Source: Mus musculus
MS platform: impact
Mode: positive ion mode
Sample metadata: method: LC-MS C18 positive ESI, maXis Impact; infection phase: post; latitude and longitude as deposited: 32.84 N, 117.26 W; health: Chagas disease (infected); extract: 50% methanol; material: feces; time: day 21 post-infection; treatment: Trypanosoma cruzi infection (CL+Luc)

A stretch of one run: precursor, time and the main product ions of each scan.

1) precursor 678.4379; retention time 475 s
678.4368 <100>, 117.0970 <6>, 233.1771 <3>, 175.1390 <3>, 115.0794 <2>, 157.1085 <2>, 157.1270 <2>, 521.2978 <2>, 649.4363 <2>, 676.4439 <2>

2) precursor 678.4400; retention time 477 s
678.4371 <100>, 117.0987 <7>, 405.2100 <3>, 233.1783 <3>, 175.1370 <2>, 579.3433 <2>, 186.1275 <2>, 463.2489 <2>, 389.2567 <2>, 649.9395 <2>

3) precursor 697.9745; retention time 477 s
117.0958 <100>, 367.1978 <87>, 175.1367 <76>, 694.4588 <59>, 233.1769 <37>, 131.0757 <36>, 99.0859 <30>, 103.0439 <26>, 391.1973 <25>, 449.2397 <25>

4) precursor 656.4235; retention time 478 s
656.4232 <100>, 117.0969 <4>, 627.4241 <3>, 186.1274 <3>, 233.1781 <3>, 653.7170 <2>, 651.3969 <2>, 175.1371 <2>, 419.2130 <2>, 535.3121 <2>

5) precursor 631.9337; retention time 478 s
117.0961 <100>, 175.1378 <94>, 607.3650 <56>, 233.1784 <53>, 628.4206 <48>, 433.2402 <45>, 103.0433 <44>, 389.2553 <40>, 115.0800 <39>, 375.2061 <34>

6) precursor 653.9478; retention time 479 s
117.0946 <100>, 650.4382 <77>, 157.1066 <48>, 361.1851 <45>, 650.9363 <43>, 419.2296 <40>, 175.1358 <33>, 477.2621 <33>, 651.4394 <32>, 651.3828 <32>

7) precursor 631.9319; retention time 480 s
175.1383 <100>, 117.0973 <94>, 605.4207 <88>, 628.9198 <73>, 233.1813 <59>, 375.2040 <57>, 133.0912 <52>, 491.2879 <50>, 317.1576 <49>, 549.3234 <45>

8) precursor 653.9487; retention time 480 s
650.4363 <100>, 419.2353 <57>, 117.0962 <51>, 650.9310 <51>, 186.1292 <48>, 651.3953 <34>, 175.1375 <33>, 157.1093 <31>, 233.1732 <28>, 361.1872 <27>

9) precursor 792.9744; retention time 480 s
792.9747 <100>, 781.9844 <64>, 782.4854 <50>, 782.9878 <30>, 790.4698 <15>, 789.9659 <14>, 438.1794 <13>, 496.2215 <10>, 783.4901 <8>, 790.9654 <8>

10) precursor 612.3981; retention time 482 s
612.3994 <100>, 583.4008 <5>, 175.1393 <5>, 117.0952 <3>, 447.2600 <3>, 131.0747 <3>, 157.1269 <2>, 563.3425 <2>, 583.9032 <2>, 331.2148 <2>

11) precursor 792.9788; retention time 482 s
792.9780 <100>, 781.9847 <62>, 782.4868 <54>, 782.9850 <33>, 438.1815 <15>, 789.9695 <14>, 117.0961 <13>, 175.1379 <12>, 783.4882 <11>, 790.4680 <11>

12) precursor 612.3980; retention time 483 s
612.3984 <100>, 583.3941 <5>, 117.0962 <5>, 583.8981 <4>, 389.2529 <2>, 389.2167 <2>, 447.2591 <2>, 175.1368 <2>, 233.1788 <2>, 331.2156 <2>

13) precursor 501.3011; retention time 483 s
501.3010 <100>, 499.3423 <45>, 499.2919 <10>

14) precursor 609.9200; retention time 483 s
583.3960 <100>, 117.0973 <73>, 175.1386 <64>, 583.9059 <40>, 563.3684 <39>, 313.2044 <37>, 447.2973 <36>, 548.0257 <32>, 389.2147 <31>, 563.3345 <31>

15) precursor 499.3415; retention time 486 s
499.3435 <100>, 497.3609 <18>

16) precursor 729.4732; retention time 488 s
729.4714 <100>, 117.0965 <7>, 175.1369 <6>, 389.2534 <4>, 233.1797 <3>, 623.3599 <3>, 449.2422 <2>, 391.1968 <2>, 157.1264 <2>, 313.2018 <2>

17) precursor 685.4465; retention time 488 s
685.4462 <100>, 175.1367 <4>, 233.1777 <4>, 419.2273 <3>, 99.0861 <3>, 117.0978 <3>, 656.4504 <3>, 103.0439 <3>, 157.1264 <2>, 651.3978 <2>

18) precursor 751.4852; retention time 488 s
751.4838 <100>, 117.0961 <13>, 175.1372 <9>, 186.1302 <4>, 233.1783 <4>, 131.0757 <4>, 389.2555 <3>, 157.1259 <3>, 99.0855 <3>, 725.4349 <3>

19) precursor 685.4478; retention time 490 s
685.4448 <100>, 117.0965 <7>, 477.2689 <4>, 175.1369 <4>, 651.3947 <4>, 99.0873 <3>, 593.3477 <3>, 535.3046 <3>, 389.2517 <3>, 447.2973 <2>

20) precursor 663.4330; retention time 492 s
663.4321 <100>, 117.0967 <4>, 433.2453 <3>, 634.9286 <3>, 313.2025 <2>, 447.2958 <2>, 175.1373 <2>, 491.2839 <2>, 115.0810 <2>, 233.1793 <2>

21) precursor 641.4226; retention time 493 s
641.4181 <100>, 117.0976 <4>, 612.4219 <4>, 581.7172 <3>, 175.1361 <3>, 563.3418 <3>, 233.1799 <3>, 581.3810 <3>, 447.2551 <3>, 505.3089 <3>

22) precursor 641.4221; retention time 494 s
641.4196 <100>, 117.0948 <5>, 612.4085 <3>, 175.1376 <3>, 581.3907 <3>, 117.0596 <3>, 612.9197 <3>, 99.0856 <2>, 389.2518 <2>, 157.1258 <2>

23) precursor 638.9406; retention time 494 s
612.4132 <100>, 117.0964 <99>, 175.1356 <75>, 447.2574 <57>, 505.3029 <56>, 636.3951 <53>, 621.3975 <53>, 389.2205 <52>, 157.1232 <48>, 636.7202 <47>

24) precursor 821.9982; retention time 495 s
821.9951 <100>, 811.0038 <68>, 811.5069 <63>, 812.0096 <39>, 438.1788 <15>, 812.5145 <15>, 117.0962 <15>, 380.1377 <12>, 175.1374 <11>, 496.2207 <11>

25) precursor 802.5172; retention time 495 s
802.5190 <100>, 117.0966 <11>, 175.1379 <10>, 389.2528 <7>, 186.1295 <6>, 233.1788 <5>, 157.1092 <5>, 447.2957 <5>, 769.4642 <5>, 115.0815 <4>

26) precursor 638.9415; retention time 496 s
117.0964 <100>, 612.4183 <82>, 447.2596 <64>, 175.1369 <61>, 621.3810 <58>, 389.2198 <57>, 233.1799 <44>, 635.4271 <40>, 389.2516 <40>, 612.9281 <38>

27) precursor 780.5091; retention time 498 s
780.5074 <100>, 175.1369 <9>, 117.0969 <7>, 233.1779 <5>, 103.0446 <5>, 157.1286 <5>, 99.0858 <4>, 778.8693 <4>, 331.2159 <3>, 435.2231 <3>

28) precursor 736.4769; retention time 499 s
736.4792 <100>, 117.0952 <9>, 175.1366 <6>, 157.1088 <5>, 99.0857 <4>, 505.3335 <4>, 186.1297 <4>, 233.1803 <4>, 695.4271 <4>, 447.2905 <3>

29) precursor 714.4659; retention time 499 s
714.4675 <100>, 117.0961 <6>, 87.0496 <4>, 175.1378 <4>, 447.2894 <3>, 186.1275 <3>, 157.1278 <3>, 99.0863 <3>, 103.0420 <3>, 115.0798 <2>

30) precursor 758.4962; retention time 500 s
758.4925 <100>, 175.1372 <8>, 117.0967 <6>, 157.1260 <5>, 186.1277 <4>, 157.1109 <4>, 87.0499 <4>, 739.4410 <4>, 99.0865 <4>, 233.1789 <4>

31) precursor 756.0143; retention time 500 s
752.5062 <100>, 117.0960 <92>, 175.1383 <88>, 233.1795 <36>, 389.2527 <33>, 752.0082 <29>, 449.2391 <25>, 157.1078 <24>, 391.1883 <23>, 623.3741 <23>

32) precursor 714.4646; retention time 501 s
714.4647 <100>, 117.0969 <6>, 535.3091 <4>, 186.1272 <3>, 175.1367 <3>, 709.4298 <3>, 389.2498 <3>, 419.2284 <2>, 651.3917 <2>, 477.2686 <2>

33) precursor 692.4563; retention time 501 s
692.4518 <100>, 117.0956 <5>, 491.2816 <3>, 175.1383 <3>, 375.1981 <3>, 433.2415 <3>, 389.2543 <2>, 186.1298 <2>, 665.4131 <2>, 103.0441 <2>

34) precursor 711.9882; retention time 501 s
117.0962 <100>, 175.1382 <43>, 233.1789 <37>, 535.3099 <32>, 709.4280 <30>, 361.1862 <30>, 108.0918 <29>, 593.3529 <29>, 87.0498 <28>, 103.0449 <28>

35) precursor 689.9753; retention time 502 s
175.1366 <100>, 117.0964 <90>, 491.2827 <68>, 389.2522 <58>, 505.3328 <53>, 447.2978 <48>, 103.0437 <47>, 433.2441 <47>, 233.1803 <46>, 549.3227 <40>

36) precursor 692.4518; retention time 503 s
692.4520 <100>, 117.0962 <7>, 175.1361 <5>, 375.1998 <3>, 233.1795 <3>, 103.0439 <3>, 389.2517 <3>, 491.2832 <3>, 157.1085 <3>, 433.2445 <3>

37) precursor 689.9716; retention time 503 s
117.0964 <100>, 175.1378 <93>, 313.2042 <68>, 233.1787 <60>, 491.2828 <44>, 433.2345 <43>, 549.3253 <43>, 665.4073 <43>, 389.2541 <41>, 447.2907 <40>

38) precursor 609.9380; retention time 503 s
606.3861 <100>, 117.0966 <92>, 606.7239 <65>, 505.3330 <46>, 175.1381 <45>, 607.0490 <43>, 447.2910 <40>, 369.3542 <30>, 115.0814 <29>, 157.1245 <29>

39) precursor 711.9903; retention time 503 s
117.0961 <100>, 708.7939 <61>, 709.1208 <61>, 175.1371 <55>, 708.9802 <55>, 709.4484 <53>, 708.4719 <51>, 103.0446 <36>, 233.1778 <34>, 710.4756 <28>

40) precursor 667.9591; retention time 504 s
117.0956 <100>, 175.1367 <65>, 233.1805 <44>, 665.4949 <43>, 371.2443 <38>, 621.3793 <37>, 641.9329 <37>, 447.2928 <36>, 447.2613 <35>, 117.0579 <35>

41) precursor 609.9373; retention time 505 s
447.2945 <100>, 606.3846 <84>, 369.3562 <79>, 606.7194 <78>, 607.0464 <66>, 233.1798 <61>, 175.1372 <56>, 389.2591 <55>, 117.0957 <50>, 563.3762 <43>

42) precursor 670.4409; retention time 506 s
670.4379 <100>, 117.0947 <5>, 641.4408 <4>, 389.2175 <4>, 175.1349 <4>, 505.3015 <3>, 563.3384 <3>, 117.0590 <3>, 389.2528 <3>, 313.1996 <3>

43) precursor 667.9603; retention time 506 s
117.0963 <100>, 641.4390 <52>, 665.0967 <49>, 175.1370 <48>, 313.2021 <42>, 664.7601 <42>, 157.1254 <40>, 447.2960 <40>, 447.2582 <36>, 665.4438 <36>

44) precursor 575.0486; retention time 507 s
572.3756 <100>, 572.0389 <97>, 572.7044 <66>, 447.2916 <55>, 117.0958 <53>, 571.6917 <40>, 573.4153 <39>, 389.2563 <38>, 103.0453 <36>, 371.2442 <35>

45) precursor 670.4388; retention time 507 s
670.4385 <100>, 117.0954 <5>, 389.2172 <4>, 389.2518 <3>, 175.1369 <3>, 641.4433 <3>, 117.0603 <3>, 563.3438 <3>, 505.3009 <3>, 621.3911 <3>

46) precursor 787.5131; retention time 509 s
787.5134 <100>, 117.0963 <12>, 186.1281 <8>, 175.1366 <8>, 157.1066 <7>, 681.4067 <6>, 447.2964 <4>, 233.1781 <4>, 623.3621 <4>, 99.0856 <4>

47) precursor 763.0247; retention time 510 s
175.1377 <100>, 117.0960 <86>, 389.2502 <60>, 157.1070 <42>, 186.1271 <41>, 233.1786 <40>, 99.0863 <38>, 103.0424 <35>, 291.2226 <35>, 753.4638 <29>

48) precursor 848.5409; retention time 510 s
840.0243 <100>, 840.5243 <79>, 841.0262 <64>, 846.5615 <41>, 845.5259 <31>, 841.5262 <25>, 845.0123 <22>, 496.2165 <22>, 117.0955 <21>, 438.1772 <21>

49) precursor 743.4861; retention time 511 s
743.4866 <100>, 117.0964 <10>, 175.1370 <5>, 389.2535 <5>, 157.1254 <4>, 157.1095 <4>, 447.2963 <4>, 505.3349 <4>, 233.1803 <3>, 651.3973 <3>

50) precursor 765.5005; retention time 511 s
765.4997 <100>, 117.0960 <8>, 175.1377 <8>, 389.2519 <6>, 447.2995 <5>, 115.0808 <4>, 233.1790 <4>, 157.1070 <4>, 99.0856 <4>, 186.1278 <4>

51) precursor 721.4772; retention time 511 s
721.4753 <100>, 175.1370 <5>, 718.4644 <4>, 375.2039 <4>, 389.2561 <4>, 447.2932 <4>, 117.0946 <3>, 665.4089 <3>, 103.0430 <3>, 313.2089 <3>

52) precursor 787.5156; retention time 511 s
787.5116 <100>, 117.0957 <19>, 175.1360 <12>, 447.2910 <8>, 233.1775 <8>, 157.1273 <8>, 389.2523 <7>, 99.0851 <5>, 681.4052 <5>, 313.2056 <5>

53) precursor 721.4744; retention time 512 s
721.4739 <100>, 117.0959 <6>, 175.1373 <4>, 103.0447 <4>, 718.4632 <4>, 665.4143 <3>, 447.2974 <3>, 375.2068 <3>, 433.2426 <3>, 157.1070 <3>

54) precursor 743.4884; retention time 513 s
743.4874 <100>, 175.1368 <8>, 117.0966 <5>, 389.2520 <4>, 447.2949 <4>, 186.1282 <4>, 233.1781 <4>, 505.3333 <4>, 157.1080 <4>, 157.1263 <3>

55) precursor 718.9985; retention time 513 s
117.0971 <100>, 175.1358 <76>, 389.2534 <70>, 103.0439 <65>, 233.1787 <64>, 447.2980 <49>, 157.1259 <44>, 505.3440 <42>, 433.2406 <40>, 186.1286 <39>

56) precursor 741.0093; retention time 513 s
175.1395 <100>, 737.4994 <79>, 117.0970 <72>, 389.2542 <41>, 563.3794 <39>, 157.1091 <38>, 233.1807 <35>, 496.3332 <34>, 505.3375 <33>, 157.1279 <32>

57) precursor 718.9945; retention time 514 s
117.0958 <100>, 175.1373 <86>, 157.1275 <51>, 665.4077 <49>, 103.0444 <44>, 389.2568 <44>, 375.1950 <42>, 433.2429 <40>, 447.2903 <40>, 255.1580 <35>

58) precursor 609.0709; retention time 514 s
606.0605 <100>, 606.3915 <73>, 606.7323 <65>, 389.2526 <64>, 447.2968 <55>, 103.0435 <34>, 313.2002 <31>, 607.0497 <30>, 175.1366 <29>, 157.1083 <25>

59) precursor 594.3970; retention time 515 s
591.7151 <100>, 591.3800 <91>, 175.1370 <75>, 389.2525 <69>, 117.0960 <64>, 505.3340 <64>, 592.0535 <63>, 447.2903 <47>, 407.1956 <45>, 563.3772 <42>

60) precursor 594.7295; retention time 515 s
117.0949 <100>, 591.7252 <90>, 389.2524 <70>, 591.3807 <63>, 447.2972 <56>, 87.0490 <51>, 175.1382 <50>, 505.3360 <45>, 103.0432 <44>, 371.2474 <42>

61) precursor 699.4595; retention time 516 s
699.4592 <100>, 117.0968 <11>, 697.4233 <10>, 697.0874 <8>, 175.1366 <7>, 389.2521 <4>, 447.2579 <4>, 639.4277 <4>, 157.1280 <4>, 133.0905 <4>

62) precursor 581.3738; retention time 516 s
581.3739 <100>, 117.0966 <16>, 389.2576 <14>, 447.2988 <13>, 371.2451 <12>, 331.2106 <10>, 505.3337 <10>, 313.2071 <7>, 483.2883 <7>, 175.1385 <6>

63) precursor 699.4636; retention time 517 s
699.4615 <100>, 117.0961 <6>, 175.1362 <4>, 697.0892 <4>, 697.4286 <4>, 447.2625 <3>, 621.3834 <3>, 679.4261 <3>, 389.2522 <3>, 670.4604 <3>

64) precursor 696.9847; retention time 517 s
117.0963 <100>, 175.1377 <83>, 447.2622 <45>, 389.2176 <43>, 233.1796 <42>, 563.3440 <40>, 117.0598 <39>, 447.2920 <39>, 389.2565 <36>, 621.3847 <35>

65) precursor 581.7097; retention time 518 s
581.7086 <100>, 117.0960 <18>, 389.2537 <14>, 447.2965 <12>, 175.1376 <10>, 505.3347 <10>, 363.1696 <9>, 371.2443 <9>, 454.2717 <9>, 479.2540 <8>

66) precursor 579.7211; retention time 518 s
576.7090 <100>, 577.0472 <92>, 117.0964 <81>, 447.2950 <79>, 389.2516 <66>, 577.3762 <53>, 363.1640 <44>, 331.2127 <42>, 175.1378 <37>, 313.2091 <37>

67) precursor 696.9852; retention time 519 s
117.0965 <100>, 447.2597 <65>, 175.1366 <57>, 563.3432 <49>, 233.1766 <44>, 679.4295 <43>, 690.0936 <42>, 186.1281 <39>, 87.0505 <37>, 505.2989 <36>

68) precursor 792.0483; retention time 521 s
117.0966 <100>, 103.0452 <43>, 99.0856 <41>, 186.1287 <41>, 157.1086 <37>, 175.1366 <35>, 788.5266 <34>, 233.1808 <32>, 87.0505 <32>, 157.1261 <30>

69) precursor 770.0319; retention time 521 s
117.0967 <100>, 175.1361 <63>, 447.2917 <48>, 103.0446 <47>, 157.1279 <45>, 767.4823 <44>, 233.1806 <38>, 99.0863 <38>, 593.3634 <33>, 115.0796 <33>

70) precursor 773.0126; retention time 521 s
773.0113 <100>, 117.0970 <14>, 175.1372 <8>, 186.1304 <5>, 447.2988 <5>, 103.0447 <5>, 651.3956 <5>, 99.0865 <4>, 157.1269 <4>, 157.1098 <4>

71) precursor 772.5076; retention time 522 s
772.5085 <100>, 117.0957 <9>, 175.1385 <7>, 186.1294 <5>, 157.1071 <5>, 447.2961 <5>, 389.2539 <4>, 99.0863 <4>, 767.4811 <4>, 233.1776 <4>

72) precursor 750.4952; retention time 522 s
750.4962 <100>, 117.0968 <8>, 175.1372 <7>, 747.4807 <7>, 747.8182 <5>, 389.2530 <5>, 447.2932 <4>, 491.2857 <4>, 186.1285 <4>, 748.4934 <4>

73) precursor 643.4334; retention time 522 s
641.4356 <100>, 640.4217 <73>, 640.0881 <58>, 640.7547 <30>, 640.9370 <20>, 389.2564 <16>, 175.1347 <15>, 117.0953 <13>, 563.3796 <13>, 313.2041 <11>

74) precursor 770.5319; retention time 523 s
117.0950 <100>, 175.1377 <83>, 157.1239 <58>, 99.0861 <57>, 115.0799 <41>, 233.1775 <35>, 767.4708 <32>, 709.4374 <31>, 593.3526 <30>, 505.3344 <29>

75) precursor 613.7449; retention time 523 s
447.2937 <100>, 610.7255 <91>, 611.0563 <90>, 611.3991 <78>, 389.2526 <63>, 611.7128 <55>, 99.0849 <54>, 117.0969 <52>, 563.3650 <52>, 338.0937 <42>

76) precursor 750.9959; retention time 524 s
750.9973 <100>, 747.8198 <9>, 747.4877 <8>, 175.1378 <6>, 748.1522 <6>, 447.2946 <6>, 117.0967 <6>, 186.1297 <5>, 389.2528 <5>, 157.1094 <4>

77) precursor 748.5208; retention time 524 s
745.1797 <100>, 745.5156 <94>, 117.0963 <74>, 744.8452 <65>, 745.8473 <48>, 175.1378 <48>, 389.2542 <27>, 233.1784 <26>, 746.1813 <26>, 607.3663 <25>

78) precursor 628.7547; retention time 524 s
625.7464 <100>, 625.4116 <90>, 626.0807 <83>, 117.0966 <61>, 626.4140 <55>, 389.2534 <51>, 175.1369 <42>, 447.2930 <37>, 570.7216 <37>, 331.2129 <34>

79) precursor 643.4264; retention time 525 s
640.4214 <100>, 640.0850 <97>, 640.7560 <87>, 641.4360 <72>, 117.0968 <26>, 389.2548 <21>, 641.0942 <20>, 447.2944 <20>, 640.9371 <16>, 133.0914 <15>

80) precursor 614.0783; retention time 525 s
611.0685 <100>, 610.7307 <89>, 611.7326 <56>, 611.4073 <51>, 117.0961 <51>, 447.2942 <45>, 175.1358 <45>, 389.2524 <41>, 331.2126 <41>, 313.1990 <37>

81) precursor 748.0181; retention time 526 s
745.1818 <100>, 744.8490 <92>, 745.5182 <74>, 745.8479 <32>, 688.4581 <19>, 117.0971 <18>, 746.1840 <18>, 175.1379 <17>, 607.3716 <14>, 103.0453 <14>

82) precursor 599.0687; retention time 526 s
596.3905 <100>, 447.2921 <93>, 389.2508 <83>, 596.0583 <83>, 117.0963 <80>, 313.2028 <64>, 175.1357 <53>, 596.7316 <51>, 483.2866 <39>, 595.7059 <39>

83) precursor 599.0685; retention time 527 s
596.0568 <100>, 596.3903 <89>, 596.7162 <82>, 117.0963 <63>, 389.2562 <63>, 447.2953 <59>, 363.1690 <53>, 505.3373 <50>, 175.1402 <46>, 313.2003 <38>

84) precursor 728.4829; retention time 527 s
728.4818 <100>, 117.0963 <8>, 175.1373 <5>, 447.2960 <4>, 447.2623 <4>, 233.1776 <3>, 699.4821 <3>, 389.2584 <3>, 505.3343 <3>, 157.1280 <3>

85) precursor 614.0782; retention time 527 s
611.0669 <100>, 610.7309 <80>, 611.4026 <67>, 447.2934 <39>, 117.0968 <30>, 611.7263 <28>, 389.2533 <26>, 563.3785 <20>, 331.2181 <18>, 313.1994 <15>

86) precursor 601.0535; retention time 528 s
601.0533 <100>, 447.2969 <14>, 505.3408 <13>, 117.0965 <12>, 175.1382 <11>, 389.2536 <10>, 363.1636 <8>, 512.3099 <8>, 483.3008 <8>, 233.1782 <8>

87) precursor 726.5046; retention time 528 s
117.0961 <100>, 175.1380 <68>, 447.2929 <47>, 389.2511 <47>, 505.3022 <46>, 117.0597 <45>, 621.3851 <45>, 233.1793 <44>, 505.3383 <38>, 157.1245 <34>

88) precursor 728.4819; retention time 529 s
728.4812 <100>, 117.0966 <10>, 175.1376 <7>, 389.2550 <5>, 447.2921 <5>, 447.2599 <4>, 99.0854 <3>, 621.3843 <3>, 563.3456 <3>, 389.2183 <3>

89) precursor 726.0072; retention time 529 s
175.1364 <100>, 117.0965 <96>, 389.2161 <57>, 157.1268 <56>, 233.1783 <52>, 447.2641 <51>, 389.2525 <48>, 115.0803 <47>, 186.1282 <46>, 505.3079 <40>

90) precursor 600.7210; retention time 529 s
600.7172 <100>, 389.2531 <19>, 175.1367 <18>, 117.0954 <17>, 447.2950 <16>, 563.3838 <13>, 505.3303 <12>, 313.2024 <10>, 421.2075 <10>, 87.0490 <9>

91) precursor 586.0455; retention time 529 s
586.0410 <100>, 582.8704 <37>, 583.3717 <31>, 117.0962 <25>, 447.2932 <22>, 389.2534 <20>, 299.1440 <20>, 583.8775 <12>, 377.1782 <11>, 233.1808 <11>

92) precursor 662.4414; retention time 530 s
659.4294 <100>, 659.6954 <83>, 659.7593 <77>, 117.0965 <71>, 660.1023 <59>, 99.0857 <53>, 505.3289 <52>, 659.9390 <52>, 389.2535 <50>, 175.1375 <49>

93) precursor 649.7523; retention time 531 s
649.7518 <100>, 117.0961 <23>, 647.4362 <17>, 157.1293 <11>, 389.2545 <11>, 133.0883 <10>, 447.2938 <10>, 115.0794 <9>, 647.7149 <9>, 87.0521 <8>

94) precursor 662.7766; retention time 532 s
659.7637 <100>, 659.4360 <72>, 660.1030 <48>, 660.4373 <33>, 175.1393 <31>, 117.0954 <26>, 659.6906 <23>, 447.2963 <18>, 505.3338 <17>, 389.2531 <17>

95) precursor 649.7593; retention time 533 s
649.7522 <100>, 175.1377 <19>, 117.0962 <18>, 505.3362 <13>, 99.0862 <13>, 647.4330 <12>, 389.2571 <11>, 186.1272 <11>, 313.1990 <9>, 157.1264 <8>

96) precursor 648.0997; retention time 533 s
645.0884 <100>, 644.7507 <72>, 117.0962 <51>, 645.7502 <43>, 645.4197 <39>, 505.3401 <31>, 389.2545 <31>, 447.2957 <28>, 157.1267 <25>, 313.2025 <21>

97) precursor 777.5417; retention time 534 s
117.0962 <100>, 175.1381 <79>, 447.2954 <42>, 233.1797 <42>, 115.0816 <36>, 389.2529 <36>, 505.3358 <35>, 99.0861 <35>, 157.1256 <29>, 723.4488 <27>

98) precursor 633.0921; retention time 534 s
630.0831 <100>, 447.2945 <87>, 117.0959 <86>, 631.0584 <82>, 630.4095 <81>, 505.3400 <75>, 631.3906 <57>, 630.7476 <57>, 389.2543 <50>, 563.3756 <49>

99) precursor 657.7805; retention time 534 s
117.0969 <100>, 175.1372 <92>, 447.2961 <79>, 133.0919 <50>, 655.9402 <43>, 389.2534 <42>, 654.7403 <42>, 210.0473 <39>, 655.4234 <38>, 563.3766 <36>

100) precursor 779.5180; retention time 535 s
779.5180 <100>, 117.0957 <14>, 175.1375 <7>, 99.0860 <7>, 505.3334 <5>, 447.2938 <5>, 433.2421 <5>, 157.1099 <5>, 233.1790 <5>, 549.3301 <5>
